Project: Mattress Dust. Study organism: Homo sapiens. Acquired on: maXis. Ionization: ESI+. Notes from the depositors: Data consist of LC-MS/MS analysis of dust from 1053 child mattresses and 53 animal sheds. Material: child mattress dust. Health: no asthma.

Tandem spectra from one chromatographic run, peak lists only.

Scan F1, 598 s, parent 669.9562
mz: 177.112 166.090 133.086 144.077 421.247 628.410 102.069 265.159 221.136 377.209 283.265 333.186 188.103
intensity: 100 89 81 75 45 41 40 37 36 35 34 34 24

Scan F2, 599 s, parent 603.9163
mz: 133.086 177.110 166.089 144.075
intensity: 100 71 68 34

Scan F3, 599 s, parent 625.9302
mz: 133.086 177.111 144.076 166.091 377.215 333.187 311.294 188.103 221.138 421.241 210.116 613.337 485.340 102.068 525.284 455.335 569.314 595.324
intensity: 100 83 81 74 47 46 38 36 30 27 19 19 18 17 16 16 14 14

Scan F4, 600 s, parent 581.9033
mz: 133.086 221.134 144.075 177.112 289.162 188.103 155.101 333.188 166.089
intensity: 100 48 45 40 37 27 24 23 22

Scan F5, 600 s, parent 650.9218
mz: 650.921 647.468 648.472 333.179 133.085 311.295 177.113 421.237 166.086 436.217
intensity: 100 79 72 7 5 4 4 4 3 3

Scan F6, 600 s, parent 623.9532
mz: 133.086 144.076 177.112 352.322 166.089 421.239 377.214 221.139 333.186 188.103 289.162 271.078 124.082 210.116 443.297 311.290 265.167 331.173
intensity: 100 71 64 34 29 28 26 25 24 21 17 15 14 14 13 11 11 11

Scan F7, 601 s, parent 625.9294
mz: 133.086 144.076 177.112 311.294 377.216 166.088 283.263 210.115 188.103 421.237 199.095 333.188 485.343 221.138 155.095 419.223 284.266 265.165
intensity: 100 62 54 35 30 26 24 23 22 18 17 15 14 14 13 13 13 11

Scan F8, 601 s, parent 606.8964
mz: 606.896 604.448 603.439 177.113 133.086 144.076 166.090 377.214 333.185 421.241 289.159 221.139 419.227 334.190 331.169 385.255 378.217 529.390
intensity: 100 16 11 6 5 4 4 3 3 2 2 2 2 2 2 1 1 1

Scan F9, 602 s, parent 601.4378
mz: 133.086 177.113 144.077 166.090 377.216 221.137 188.101 333.186 419.222 102.069 352.323 289.160 421.240 210.114 124.081 117.091 265.166 178.115
intensity: 100 78 56 51 37 29 29 23 22 21 17 16 15 14 14 14 13 13

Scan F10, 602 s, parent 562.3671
mz: 559.416 560.420 562.366 144.077
intensity: 100 71 43 5

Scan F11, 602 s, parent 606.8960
mz: 606.896 604.446 603.442 133.086 177.113 144.077 166.089 377.214 333.188 311.293 421.241 457.313 378.213 419.229 334.186 529.367 221.136 501.343
intensity: 100 42 26 7 7 5 4 4 4 3 3 2 2 2 2 2 2 2

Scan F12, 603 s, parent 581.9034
mz: 133.085 177.113 166.090 144.077 188.103 333.187 377.213 283.259 221.138 421.238 471.322 569.314 210.117 378.215 155.098 551.296 422.246 305.156
intensity: 100 84 50 45 31 28 28 23 19 16 14 14 13 13 12 12 12 12
